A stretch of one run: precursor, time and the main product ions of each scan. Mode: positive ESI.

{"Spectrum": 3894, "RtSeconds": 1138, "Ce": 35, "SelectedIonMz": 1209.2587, "ms2": [[394.273, 0.120], [540.284, 0.099], [654.169, 0.138], [751.226, 0.170], [753.349, 0.062], [946.377, 0.175], [963.869, 1.000], [964.700, 0.349], [965.715, 0.065], [1017.295, 0.065], [1046.487, 0.204], [1047.354, 0.159], [1124.707, 0.222], [1162.263, 0.140]]}

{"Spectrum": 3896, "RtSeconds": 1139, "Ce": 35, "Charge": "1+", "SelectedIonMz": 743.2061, "ms2": [[303.097, 1.000], [345.107, 0.041], [435.158, 0.115], [448.772, 0.080], [464.977, 0.157], [477.121, 0.059], [579.027, 0.043], [596.955, 0.211], [611.019, 0.207], [693.463, 0.045]]}

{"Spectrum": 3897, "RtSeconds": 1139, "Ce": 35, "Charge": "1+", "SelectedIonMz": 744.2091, "ms2": [[303.144, 1.000], [304.074, 0.690], [435.049, 0.144], [436.090, 0.119], [465.122, 0.111], [466.044, 0.141], [478.164, 0.132], [597.436, 0.150], [598.257, 0.137], [611.210, 0.099], [612.060, 0.346], [677.770, 0.101], [725.494, 0.166], [726.312, 0.089]]}

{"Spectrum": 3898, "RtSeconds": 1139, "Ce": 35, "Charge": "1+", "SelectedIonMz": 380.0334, "ms2": [[311.946, 1.000]]}

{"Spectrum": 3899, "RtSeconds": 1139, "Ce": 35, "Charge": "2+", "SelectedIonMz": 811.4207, "ms2": [[666.533, 0.095], [680.394, 0.600], [722.831, 0.145], [736.439, 0.207], [737.055, 1.000], [738.022, 0.052], [788.535, 0.240], [793.733, 0.111], [802.083, 0.051], [1066.546, 0.072], [1164.689, 0.105], [1165.582, 0.160], [1166.483, 0.049], [1222.554, 0.064]]}

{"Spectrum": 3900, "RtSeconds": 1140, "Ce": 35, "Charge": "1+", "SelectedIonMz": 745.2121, "ms2": [[303.314, 0.578], [347.043, 0.119], [384.673, 0.269], [421.309, 0.612], [437.037, 0.116], [467.324, 1.000], [487.274, 0.195], [539.121, 0.340], [579.870, 0.225], [599.047, 0.149], [611.733, 0.146], [624.069, 0.372], [669.971, 0.291], [727.173, 0.209]]}

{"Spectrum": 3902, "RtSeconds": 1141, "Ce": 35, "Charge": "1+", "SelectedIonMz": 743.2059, "ms2": [[303.094, 1.000], [345.201, 0.044], [435.055, 0.093], [448.900, 0.056], [465.022, 0.167], [597.082, 0.133], [610.957, 0.177]]}

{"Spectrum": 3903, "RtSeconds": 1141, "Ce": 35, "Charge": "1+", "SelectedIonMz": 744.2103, "ms2": [[303.108, 1.000], [304.138, 0.129], [435.053, 0.145], [465.021, 0.170], [489.195, 0.043], [579.156, 0.061], [581.072, 0.043], [596.989, 0.216], [598.080, 0.055], [610.934, 0.201], [724.999, 0.044]]}

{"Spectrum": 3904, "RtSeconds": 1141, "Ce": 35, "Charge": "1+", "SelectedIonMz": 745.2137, "ms2": [[303.175, 0.215], [305.368, 0.774], [345.081, 0.597], [425.180, 0.290], [467.209, 0.198], [577.430, 0.354], [701.576, 1.000], [711.944, 0.997]]}

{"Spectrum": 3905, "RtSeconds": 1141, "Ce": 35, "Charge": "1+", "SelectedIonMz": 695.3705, "ms2": [[222.128, 0.706], [293.191, 1.000], [457.223, 0.246], [474.360, 0.484], [513.391, 0.168], [531.294, 0.498], [677.450, 0.139], [678.368, 0.335]]}

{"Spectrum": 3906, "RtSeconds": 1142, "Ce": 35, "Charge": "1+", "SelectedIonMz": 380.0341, "ms2": [[311.939, 1.000]]}

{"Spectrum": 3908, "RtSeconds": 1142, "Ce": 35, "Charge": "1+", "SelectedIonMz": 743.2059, "ms2": [[303.082, 1.000], [435.108, 0.110], [448.997, 0.050], [465.057, 0.139], [597.172, 0.138], [610.895, 0.201]]}

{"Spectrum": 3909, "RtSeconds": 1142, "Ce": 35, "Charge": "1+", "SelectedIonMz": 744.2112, "ms2": [[303.111, 1.000], [304.102, 0.161], [345.099, 0.045], [435.095, 0.169], [446.996, 0.043], [448.958, 0.048], [465.037, 0.225], [489.127, 0.041], [579.138, 0.053], [597.036, 0.205], [597.993, 0.041], [610.939, 0.255], [611.946, 0.048], [725.031, 0.057]]}

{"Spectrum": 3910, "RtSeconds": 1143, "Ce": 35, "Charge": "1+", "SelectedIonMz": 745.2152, "ms2": [[303.032, 1.000], [304.084, 0.446], [305.290, 0.347], [328.875, 0.203], [389.404, 0.177], [464.927, 0.181], [466.221, 0.133], [546.052, 0.122], [598.278, 0.197], [599.113, 0.442], [612.877, 0.285], [689.049, 0.327], [713.288, 0.101], [727.435, 0.142]]}

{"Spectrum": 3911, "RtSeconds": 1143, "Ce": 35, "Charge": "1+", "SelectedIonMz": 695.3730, "ms2": [[222.170, 0.657], [293.186, 1.000], [457.273, 0.282], [474.303, 0.461], [513.306, 0.117], [531.307, 0.560], [677.392, 0.181], [678.361, 0.350]]}

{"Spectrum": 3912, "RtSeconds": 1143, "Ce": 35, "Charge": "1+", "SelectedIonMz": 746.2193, "ms2": [[259.305, 0.101], [303.164, 0.565], [304.093, 1.000], [305.187, 0.275], [306.043, 0.353], [449.230, 0.099], [450.972, 0.101], [458.318, 0.111], [465.681, 0.159], [467.254, 0.352], [468.227, 0.160], [544.473, 0.113], [576.048, 0.106], [600.038, 0.112]]}

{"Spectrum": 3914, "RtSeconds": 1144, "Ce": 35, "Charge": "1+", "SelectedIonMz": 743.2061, "ms2": [[303.052, 1.000], [435.001, 0.072], [448.944, 0.046], [465.017, 0.152], [597.130, 0.120], [610.977, 0.162]]}

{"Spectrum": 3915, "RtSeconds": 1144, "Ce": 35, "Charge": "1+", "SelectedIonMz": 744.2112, "ms2": [[303.074, 1.000], [304.137, 0.072], [345.187, 0.048], [435.053, 0.131], [449.137, 0.046], [465.089, 0.186], [579.158, 0.054], [597.006, 0.183], [610.972, 0.257], [725.060, 0.049]]}

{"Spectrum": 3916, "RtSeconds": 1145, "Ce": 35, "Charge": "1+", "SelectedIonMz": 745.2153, "ms2": [[305.154, 0.591], [347.178, 0.443], [383.928, 0.211], [442.951, 0.396], [465.098, 0.226], [466.216, 0.657], [508.831, 0.469], [514.998, 0.773], [583.032, 0.917], [588.042, 1.000], [608.223, 0.236], [613.291, 0.518], [657.300, 0.224], [727.139, 0.266]]}

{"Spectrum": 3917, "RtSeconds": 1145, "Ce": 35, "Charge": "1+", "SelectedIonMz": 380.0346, "ms2": [[311.940, 1.000]]}

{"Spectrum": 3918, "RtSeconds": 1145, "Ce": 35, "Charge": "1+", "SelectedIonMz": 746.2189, "ms2": [[303.143, 1.000], [304.282, 0.969], [305.155, 0.640], [306.098, 0.375], [346.173, 0.195], [438.402, 0.169], [466.294, 0.383], [467.905, 0.161], [582.098, 0.172], [599.286, 0.216], [600.067, 0.248], [611.918, 0.196], [616.018, 0.173], [728.209, 0.227]]}

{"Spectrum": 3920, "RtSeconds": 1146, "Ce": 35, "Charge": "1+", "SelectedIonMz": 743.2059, "ms2": [[303.113, 1.000], [345.093, 0.042], [435.116, 0.113], [449.046, 0.044], [465.009, 0.142], [596.963, 0.131], [610.938, 0.187]]}

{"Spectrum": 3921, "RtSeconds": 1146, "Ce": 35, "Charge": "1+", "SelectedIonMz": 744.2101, "ms2": [[303.069, 1.000], [435.204, 0.204], [448.925, 0.059], [465.054, 0.214], [477.170, 0.048], [579.049, 0.063], [593.070, 0.048], [597.019, 0.217], [611.034, 0.266], [724.898, 0.051]]}

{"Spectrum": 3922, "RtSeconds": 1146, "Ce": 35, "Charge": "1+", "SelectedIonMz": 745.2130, "ms2": [[230.158, 0.136], [303.287, 1.000], [304.148, 0.269], [305.263, 0.084], [436.077, 0.082], [450.127, 0.134], [465.999, 0.249], [466.989, 0.240], [529.245, 0.079], [613.059, 0.241], [637.303, 0.131], [709.347, 0.145], [727.401, 0.125], [728.278, 0.075]]}

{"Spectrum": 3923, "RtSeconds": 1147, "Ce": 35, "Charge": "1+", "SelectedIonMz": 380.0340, "ms2": [[311.958, 1.000]]}

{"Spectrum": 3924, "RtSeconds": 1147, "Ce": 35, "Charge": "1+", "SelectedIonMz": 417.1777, "ms2": [[149.135, 0.130], [200.909, 0.170], [217.207, 0.844], [286.121, 0.321], [287.195, 0.252], [299.277, 0.198], [303.286, 0.128], [328.205, 0.155], [363.770, 0.401], [367.691, 0.372], [371.349, 0.412], [381.214, 0.227], [398.422, 0.247], [399.194, 1.000]]}

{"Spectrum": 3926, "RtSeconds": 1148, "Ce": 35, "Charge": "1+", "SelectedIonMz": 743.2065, "ms2": [[303.091, 1.000], [435.082, 0.144], [448.973, 0.072], [465.106, 0.185], [477.052, 0.041], [579.183, 0.045], [581.034, 0.042], [597.084, 0.172], [610.958, 0.186], [725.216, 0.042]]}

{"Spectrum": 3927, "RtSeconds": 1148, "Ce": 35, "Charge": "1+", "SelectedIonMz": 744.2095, "ms2": [[303.118, 0.320], [304.111, 0.508], [379.168, 0.197], [435.073, 0.101], [466.168, 0.235], [582.072, 0.130], [596.919, 0.393], [598.153, 0.108], [611.753, 0.217], [647.984, 0.092], [662.656, 0.234], [677.648, 1.000], [678.368, 0.354], [694.178, 0.194]]}

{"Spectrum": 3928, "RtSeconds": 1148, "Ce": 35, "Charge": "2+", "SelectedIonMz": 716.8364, "ms2": [[304.315, 0.277], [408.800, 0.473], [418.736, 0.294], [444.186, 1.000], [467.057, 0.778], [485.591, 0.193], [587.529, 0.504], [588.199, 0.333], [649.204, 0.198], [653.505, 0.330], [665.699, 0.875], [680.466, 0.201], [683.373, 0.393], [976.160, 0.604]]}

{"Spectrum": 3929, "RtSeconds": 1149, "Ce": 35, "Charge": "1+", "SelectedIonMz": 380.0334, "ms2": [[311.942, 1.000]]}

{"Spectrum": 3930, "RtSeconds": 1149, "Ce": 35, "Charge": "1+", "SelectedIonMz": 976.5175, "ms2": [[574.413, 0.115], [592.440, 0.181], [652.415, 0.051], [754.388, 0.127], [916.448, 1.000]]}

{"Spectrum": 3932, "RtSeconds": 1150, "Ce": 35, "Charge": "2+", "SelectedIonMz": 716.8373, "ms2": [[343.071, 0.350], [358.943, 0.280], [423.063, 0.913], [548.672, 1.000], [588.016, 0.406], [635.582, 0.411], [659.355, 0.745], [671.105, 0.655], [672.919, 0.272], [699.552, 0.389], [704.959, 0.672], [1154.900, 0.295], [1222.793, 0.458], [1300.587, 0.361]]}

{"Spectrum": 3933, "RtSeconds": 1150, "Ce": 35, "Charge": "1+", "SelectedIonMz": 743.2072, "ms2": [[303.187, 1.000], [435.139, 0.078], [448.729, 0.063], [465.144, 0.182], [581.026, 0.044], [597.117, 0.095], [610.504, 0.074], [611.178, 0.108], [655.779, 0.052]]}

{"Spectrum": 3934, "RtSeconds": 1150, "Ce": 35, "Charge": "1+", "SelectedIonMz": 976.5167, "ms2": [[574.458, 0.102], [592.407, 0.174], [652.369, 0.051], [754.451, 0.137], [916.420, 1.000]]}

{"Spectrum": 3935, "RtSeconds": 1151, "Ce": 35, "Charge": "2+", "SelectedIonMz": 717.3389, "ms2": [[471.013, 0.306], [546.810, 0.414], [552.479, 0.784], [568.155, 0.303], [627.201, 0.569], [630.211, 0.888], [672.141, 0.303], [681.129, 1.000], [688.489, 0.385], [696.151, 0.925], [699.122, 0.805], [701.320, 0.331], [878.097, 0.720], [967.959, 0.705]]}

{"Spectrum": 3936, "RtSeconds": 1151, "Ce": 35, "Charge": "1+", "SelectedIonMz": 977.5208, "ms2": [[574.500, 0.107], [592.431, 0.169], [593.442, 0.054], [652.452, 0.050], [754.458, 0.113], [755.509, 0.048], [916.468, 1.000], [917.407, 0.381]]}

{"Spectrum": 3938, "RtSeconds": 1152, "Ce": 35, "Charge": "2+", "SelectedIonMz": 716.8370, "ms2": [[303.227, 0.586], [360.467, 0.425], [431.204, 0.423], [541.154, 0.428], [569.101, 0.405], [571.223, 0.518], [587.054, 0.716], [641.454, 0.404], [662.032, 0.395], [681.368, 0.797], [698.213, 0.952], [893.099, 0.700], [967.825, 1.000], [1212.480, 0.389]]}

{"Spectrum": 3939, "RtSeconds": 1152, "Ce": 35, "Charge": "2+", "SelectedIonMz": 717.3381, "ms2": [[442.192, 0.385], [527.352, 0.654], [541.908, 0.638], [555.547, 1.000], [570.067, 0.565], [588.147, 0.570], [601.281, 0.407], [687.884, 0.411], [694.426, 0.633], [699.291, 0.660], [808.860, 0.701], [857.849, 0.417], [1092.375, 0.480], [1184.540, 0.517]]}

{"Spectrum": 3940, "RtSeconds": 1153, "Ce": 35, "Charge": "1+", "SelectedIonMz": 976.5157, "ms2": [[574.383, 0.107], [592.390, 0.178], [652.335, 0.048], [754.458, 0.129], [916.344, 1.000]]}

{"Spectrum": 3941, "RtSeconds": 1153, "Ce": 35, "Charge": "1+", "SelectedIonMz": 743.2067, "ms2": [[303.143, 1.000], [449.167, 0.046], [465.069, 0.364], [553.495, 0.083], [596.323, 0.046], [597.037, 0.162], [610.785, 0.186], [648.779, 0.042], [655.871, 0.107], [693.598, 0.127], [694.321, 0.068], [724.565, 0.102], [725.387, 0.045]]}

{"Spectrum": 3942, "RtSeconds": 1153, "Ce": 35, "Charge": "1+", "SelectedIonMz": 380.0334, "ms2": [[311.962, 1.000]]}

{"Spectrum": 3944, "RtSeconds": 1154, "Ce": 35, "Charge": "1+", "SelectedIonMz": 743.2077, "ms2": [[303.106, 1.000], [435.188, 0.123], [465.196, 0.082], [486.398, 0.049], [571.726, 0.042], [596.982, 0.082], [610.991, 0.212], [684.385, 0.070], [693.919, 0.066], [707.111, 0.065], [725.435, 0.099]]}

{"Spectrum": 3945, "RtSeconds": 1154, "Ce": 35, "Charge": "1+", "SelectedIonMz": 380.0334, "ms2": [[311.957, 1.000]]}

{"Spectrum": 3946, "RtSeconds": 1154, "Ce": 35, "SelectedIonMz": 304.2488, "ms2": [[224.234, 0.043], [286.236, 1.000]]}

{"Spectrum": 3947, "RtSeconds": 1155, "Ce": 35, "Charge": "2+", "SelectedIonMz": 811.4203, "ms2": [[666.158, 0.128], [680.225, 0.491], [680.964, 0.148], [722.896, 0.177], [728.165, 0.059], [736.836, 1.000], [737.557, 0.286], [788.320, 0.180], [793.593, 0.093], [1066.448, 0.083], [1164.547, 0.113], [1165.544, 0.208], [1166.536, 0.069], [1222.590, 0.080]]}

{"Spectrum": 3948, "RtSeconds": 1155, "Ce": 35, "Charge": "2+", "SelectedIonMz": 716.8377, "ms2": [[286.182, 0.368], [370.927, 0.426], [452.320, 0.369], [503.595, 0.663], [554.391, 0.542], [587.175, 0.302], [588.343, 0.451], [684.421, 0.514], [698.150, 0.669], [699.429, 0.771], [740.356, 1.000], [847.831, 0.483], [1047.219, 0.363], [1068.974, 0.698]]}

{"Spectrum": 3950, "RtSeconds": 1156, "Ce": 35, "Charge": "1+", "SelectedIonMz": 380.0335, "ms2": [[311.921, 1.000]]}

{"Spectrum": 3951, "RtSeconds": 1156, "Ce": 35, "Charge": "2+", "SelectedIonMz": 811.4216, "ms2": [[666.249, 0.132], [667.053, 0.074], [680.339, 0.683], [722.770, 0.147], [723.467, 0.067], [736.770, 1.000], [737.560, 0.410], [788.511, 0.213], [793.356, 0.072], [794.110, 0.082], [1066.432, 0.109], [1164.406, 0.077], [1165.471, 0.186], [1222.420, 0.102]]}

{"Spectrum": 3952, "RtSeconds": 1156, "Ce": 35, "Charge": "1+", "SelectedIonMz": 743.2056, "ms2": [[303.167, 1.000], [386.834, 0.082], [435.175, 0.118], [465.196, 0.204], [574.676, 0.107], [579.373, 0.134], [607.081, 0.079], [610.992, 0.199], [646.107, 0.158], [679.030, 0.099], [693.567, 0.256], [707.197, 0.095], [724.675, 0.115], [725.599, 0.145]]}

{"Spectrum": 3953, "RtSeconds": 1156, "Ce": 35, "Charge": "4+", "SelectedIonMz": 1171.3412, "ms2": [[990.154, 0.087], [1143.732, 1.000], [1153.759, 0.260], [1400.100, 0.361], [1870.432, 0.405], [1989.825, 0.071]]}

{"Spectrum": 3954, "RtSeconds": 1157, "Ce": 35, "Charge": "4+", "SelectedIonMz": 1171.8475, "ms2": [[937.170, 1.000], [1012.824, 0.915], [1025.343, 0.662], [1042.505, 0.642], [1117.406, 0.296], [1125.761, 0.453], [1135.425, 0.198], [1609.347, 0.818]]}

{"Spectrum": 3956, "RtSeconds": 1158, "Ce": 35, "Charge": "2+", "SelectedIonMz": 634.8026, "ms2": [[221.222, 1.000], [397.235, 0.689], [415.311, 0.502], [423.154, 0.598], [472.620, 0.403], [474.364, 0.495], [574.477, 0.714], [603.281, 0.435], [613.544, 0.420], [616.110, 0.543], [616.816, 0.398], [617.420, 0.410], [748.017, 0.345], [892.587, 0.522]]}

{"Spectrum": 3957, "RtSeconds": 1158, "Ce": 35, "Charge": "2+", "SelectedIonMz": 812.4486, "ms2": [[572.414, 0.089], [590.449, 0.081], [737.896, 0.058], [752.348, 1.000]]}

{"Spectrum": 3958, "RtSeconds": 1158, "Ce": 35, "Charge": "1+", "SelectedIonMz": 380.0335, "ms2": [[311.989, 1.000]]}

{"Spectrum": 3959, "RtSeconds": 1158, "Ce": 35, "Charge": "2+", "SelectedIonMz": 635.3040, "ms2": [[220.966, 0.942], [397.292, 0.903], [415.304, 0.599], [423.160, 1.000], [473.003, 0.331], [474.182, 0.602], [575.524, 0.385], [583.305, 0.634], [590.637, 0.352], [594.810, 0.355], [603.390, 0.412], [616.761, 0.621], [619.087, 0.696], [892.843, 0.479]]}

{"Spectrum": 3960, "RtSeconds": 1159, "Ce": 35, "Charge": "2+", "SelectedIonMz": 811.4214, "ms2": [[666.318, 0.169], [680.221, 0.516], [680.991, 0.162], [722.876, 0.170], [728.096, 0.057], [736.739, 1.000], [737.504, 0.385], [788.539, 0.269], [793.666, 0.113], [1066.488, 0.099], [1164.396, 0.064], [1165.530, 0.180], [1221.575, 0.047], [1222.545, 0.078]]}

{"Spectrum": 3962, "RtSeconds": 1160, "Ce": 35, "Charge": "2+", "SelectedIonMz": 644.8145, "ms2": [[195.072, 0.142], [382.241, 0.619], [436.244, 1.000], [523.013, 0.130], [549.324, 0.116], [588.161, 0.116], [603.744, 0.306], [626.204, 0.580], [627.052, 0.281], [628.734, 0.096], [629.655, 0.106], [814.549, 0.227], [1268.490, 0.219], [1269.252, 0.090]]}

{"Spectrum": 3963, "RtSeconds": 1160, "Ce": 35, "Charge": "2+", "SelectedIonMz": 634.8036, "ms2": [[221.172, 0.174], [397.189, 0.462], [415.217, 0.210], [423.283, 0.151], [474.128, 0.176], [553.773, 0.137], [574.427, 1.000], [590.340, 0.182], [616.229, 0.700], [617.212, 0.173], [718.390, 0.174], [856.355, 0.187], [892.314, 0.187], [893.121, 0.138]]}

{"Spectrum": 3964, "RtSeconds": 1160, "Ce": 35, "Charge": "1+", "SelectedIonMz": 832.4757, "ms2": [[814.340, 1.000]]}

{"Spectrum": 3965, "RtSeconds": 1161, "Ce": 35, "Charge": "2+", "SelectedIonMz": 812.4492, "ms2": [[572.331, 0.074], [590.335, 0.075], [680.607, 0.048], [681.565, 0.048], [737.103, 0.086], [737.965, 0.117], [752.368, 1.000]]}

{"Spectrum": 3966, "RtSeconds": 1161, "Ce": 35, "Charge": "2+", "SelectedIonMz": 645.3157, "ms2": [[308.126, 0.066], [363.280, 0.062], [416.742, 0.077], [433.354, 0.060], [436.472, 0.130], [437.535, 0.135], [525.753, 0.083], [534.764, 0.400], [564.822, 0.281], [585.171, 0.063], [603.990, 0.066], [615.901, 1.000], [627.216, 0.389], [814.454, 0.067]]}

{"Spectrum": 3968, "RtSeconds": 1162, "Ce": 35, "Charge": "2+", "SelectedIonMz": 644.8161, "ms2": [[436.491, 0.976], [464.352, 0.236], [479.806, 0.237], [482.022, 0.229], [483.269, 0.397], [521.187, 0.275], [535.940, 0.244], [558.264, 0.205], [601.898, 0.234], [604.397, 0.237], [613.129, 0.311], [626.346, 0.837], [627.416, 0.354], [814.276, 1.000]]}

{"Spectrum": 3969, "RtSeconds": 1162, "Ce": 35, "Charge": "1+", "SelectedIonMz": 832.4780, "ms2": [[814.300, 1.000]]}

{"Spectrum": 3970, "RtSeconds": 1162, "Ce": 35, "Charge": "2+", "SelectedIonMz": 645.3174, "ms2": [[362.733, 0.189], [382.898, 0.252], [436.216, 0.222], [437.026, 0.101], [465.443, 0.125], [483.238, 0.096], [525.980, 0.096], [534.799, 0.483], [555.946, 0.166], [564.822, 0.298], [615.856, 0.980], [627.144, 1.000], [814.490, 0.230], [815.346, 0.306]]}

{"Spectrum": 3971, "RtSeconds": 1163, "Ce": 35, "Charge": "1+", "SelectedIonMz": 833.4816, "ms2": [[815.399, 1.000]]}

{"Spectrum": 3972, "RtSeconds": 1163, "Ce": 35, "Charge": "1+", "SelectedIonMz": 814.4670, "ms2": [[574.478, 0.074], [592.469, 0.071], [634.340, 0.047], [754.371, 1.000]]}

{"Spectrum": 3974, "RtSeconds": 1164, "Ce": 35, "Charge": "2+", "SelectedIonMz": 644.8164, "ms2": [[304.100, 0.197], [362.772, 0.123], [436.346, 0.223], [464.365, 0.276], [482.353, 0.466], [613.547, 0.115], [626.219, 0.864], [627.218, 0.465], [652.557, 0.147], [731.290, 0.106], [744.943, 0.184], [813.819, 0.132], [814.436, 1.000], [815.436, 0.146]]}

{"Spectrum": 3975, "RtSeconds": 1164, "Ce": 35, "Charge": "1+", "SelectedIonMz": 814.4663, "ms2": [[574.409, 0.078], [592.395, 0.074], [634.411, 0.042], [754.392, 1.000]]}

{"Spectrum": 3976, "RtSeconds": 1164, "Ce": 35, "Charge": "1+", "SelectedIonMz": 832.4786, "ms2": [[814.409, 1.000]]}

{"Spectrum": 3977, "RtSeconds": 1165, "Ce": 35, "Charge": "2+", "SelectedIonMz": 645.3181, "ms2": [[363.045, 0.118], [382.791, 0.544], [416.990, 0.172], [436.144, 0.521], [436.989, 0.583], [483.372, 0.158], [564.284, 0.094], [573.701, 0.111], [594.994, 0.098], [627.154, 1.000], [814.613, 0.804], [815.424, 0.771], [1270.429, 0.353], [1271.419, 0.230]]}

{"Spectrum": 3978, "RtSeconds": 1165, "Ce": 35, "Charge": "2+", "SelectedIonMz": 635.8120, "ms2": [[221.159, 1.000], [319.119, 0.266], [397.340, 0.755], [415.416, 0.475], [423.263, 0.440], [473.186, 0.433], [474.306, 0.435], [575.652, 0.667], [589.696, 0.275], [600.017, 0.276], [603.509, 0.275], [604.382, 0.308], [617.227, 0.492], [618.226, 0.409]]}

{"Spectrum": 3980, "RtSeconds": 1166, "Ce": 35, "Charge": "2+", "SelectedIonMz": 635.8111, "ms2": [[221.134, 0.720], [395.334, 0.680], [397.284, 1.000], [415.373, 0.577], [416.314, 0.523], [423.199, 0.890], [473.462, 0.545], [474.227, 0.470], [575.579, 0.357], [603.355, 0.334], [604.334, 0.414], [617.102, 0.688], [618.204, 0.514], [735.682, 0.389]]}

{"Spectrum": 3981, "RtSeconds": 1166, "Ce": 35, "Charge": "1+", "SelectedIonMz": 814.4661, "ms2": [[574.402, 0.083], [592.478, 0.079], [634.409, 0.040], [754.402, 1.000]]}

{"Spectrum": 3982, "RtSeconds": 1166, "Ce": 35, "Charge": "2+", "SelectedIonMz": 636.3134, "ms2": [[222.308, 0.215], [250.136, 0.283], [398.363, 0.329], [424.306, 0.361], [473.912, 0.252], [538.140, 0.302], [545.920, 0.280], [571.661, 0.465], [582.333, 0.207], [601.553, 0.190], [604.650, 0.246], [618.197, 1.000], [711.512, 0.311], [1074.000, 0.216]]}

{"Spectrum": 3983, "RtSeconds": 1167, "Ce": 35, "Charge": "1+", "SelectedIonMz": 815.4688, "ms2": [[575.404, 0.072], [593.368, 0.068], [754.589, 0.200], [755.407, 1.000]]}

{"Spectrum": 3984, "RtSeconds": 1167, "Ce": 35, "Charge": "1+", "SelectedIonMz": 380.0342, "ms2": [[311.906, 1.000]]}

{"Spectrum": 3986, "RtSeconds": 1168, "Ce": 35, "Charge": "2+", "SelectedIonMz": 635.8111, "ms2": [[190.216, 0.152], [221.219, 0.674], [367.109, 0.151], [395.449, 0.208], [397.061, 0.408], [398.223, 0.394], [415.438, 1.000], [423.149, 0.227], [473.324, 0.240], [474.220, 0.461], [575.357, 0.545], [603.322, 0.187], [617.274, 0.388], [618.284, 0.382]]}

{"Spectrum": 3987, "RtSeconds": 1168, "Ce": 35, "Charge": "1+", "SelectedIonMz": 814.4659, "ms2": [[574.391, 0.079], [592.391, 0.073], [634.363, 0.043], [754.373, 1.000]]}

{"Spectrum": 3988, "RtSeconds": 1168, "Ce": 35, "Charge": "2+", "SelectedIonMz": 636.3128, "ms2": [[229.251, 0.151], [389.074, 0.166], [455.097, 0.095], [472.912, 0.121], [474.073, 0.154], [478.110, 0.127], [545.990, 0.142], [575.441, 0.278], [576.463, 0.682], [618.168, 1.000], [619.367, 0.098], [782.892, 0.096], [833.159, 0.169], [860.759, 0.102]]}

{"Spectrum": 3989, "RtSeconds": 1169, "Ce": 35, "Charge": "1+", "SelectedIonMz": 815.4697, "ms2": [[575.415, 0.059], [593.479, 0.059], [755.348, 1.000]]}

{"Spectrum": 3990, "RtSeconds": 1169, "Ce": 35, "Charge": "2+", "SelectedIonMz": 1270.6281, "ms2": [[1030.443, 0.058], [1048.468, 0.093], [1210.485, 1.000]]}

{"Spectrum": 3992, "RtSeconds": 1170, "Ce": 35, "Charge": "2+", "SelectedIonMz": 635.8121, "ms2": [[220.952, 0.088], [397.278, 0.214], [415.241, 0.073], [436.244, 0.067], [472.838, 0.072], [474.302, 0.150], [574.307, 0.139], [575.330, 1.000], [576.358, 0.070], [578.294, 0.113], [603.147, 0.076], [617.165, 0.093], [618.164, 0.064], [765.802, 0.067]]}

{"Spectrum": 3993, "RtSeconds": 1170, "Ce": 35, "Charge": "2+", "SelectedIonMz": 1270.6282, "ms2": [[592.449, 0.053], [1030.480, 0.069], [1048.439, 0.075], [1210.446, 1.000]]}

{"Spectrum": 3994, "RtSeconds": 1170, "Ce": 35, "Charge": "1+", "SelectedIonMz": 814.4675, "ms2": [[574.381, 0.088], [592.450, 0.071], [634.430, 0.045], [754.372, 1.000]]}

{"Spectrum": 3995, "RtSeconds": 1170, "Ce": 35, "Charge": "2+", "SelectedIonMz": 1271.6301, "ms2": [[592.446, 0.042], [1030.403, 0.042], [1031.547, 0.055], [1048.387, 0.049], [1049.476, 0.101], [1210.646, 0.757], [1211.522, 1.000]]}

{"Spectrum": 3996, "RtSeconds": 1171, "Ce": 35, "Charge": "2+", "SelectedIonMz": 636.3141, "ms2": [[209.375, 0.349], [221.873, 0.093], [255.455, 0.129], [318.109, 0.188], [353.330, 0.089], [393.248, 0.083], [397.440, 0.086], [413.075, 0.091], [473.238, 0.078], [511.958, 0.111], [576.427, 1.000], [592.167, 0.074], [593.344, 0.122], [618.205, 0.347]]}

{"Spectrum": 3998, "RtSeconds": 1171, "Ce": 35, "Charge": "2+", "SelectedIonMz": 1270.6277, "ms2": [[592.399, 0.061], [1030.479, 0.061], [1048.517, 0.088], [1210.440, 1.000]]}

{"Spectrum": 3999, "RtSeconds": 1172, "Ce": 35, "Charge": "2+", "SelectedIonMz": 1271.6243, "ms2": [[1031.487, 0.067], [1048.327, 0.046], [1049.519, 0.094], [1210.481, 0.441], [1211.475, 1.000]]}

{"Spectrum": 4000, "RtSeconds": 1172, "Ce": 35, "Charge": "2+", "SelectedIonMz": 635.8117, "ms2": [[397.252, 0.083], [423.357, 0.048], [473.339, 0.082], [574.486, 0.072], [575.449, 1.000], [578.223, 0.061], [617.440, 0.130]]}

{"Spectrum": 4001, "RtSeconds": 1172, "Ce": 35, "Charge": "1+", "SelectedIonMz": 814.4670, "ms2": [[574.464, 0.074], [592.466, 0.063], [754.404, 1.000]]}

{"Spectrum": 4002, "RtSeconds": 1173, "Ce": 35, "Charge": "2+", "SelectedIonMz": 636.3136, "ms2": [[307.999, 0.126], [397.355, 0.359], [416.129, 0.214], [475.481, 0.355], [489.618, 0.248], [555.238, 0.142], [574.426, 0.211], [575.492, 0.542], [576.466, 1.000], [604.512, 0.151], [606.480, 0.158], [607.238, 0.126], [618.144, 0.205], [765.970, 0.117]]}

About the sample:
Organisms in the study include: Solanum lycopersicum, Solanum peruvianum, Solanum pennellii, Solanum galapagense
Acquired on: LTQ-FT (Thermo Fisher Scientific)
Run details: tissue: fruit; organism: Solanum lycopersicum; cultivar: Furikoma
Dataset: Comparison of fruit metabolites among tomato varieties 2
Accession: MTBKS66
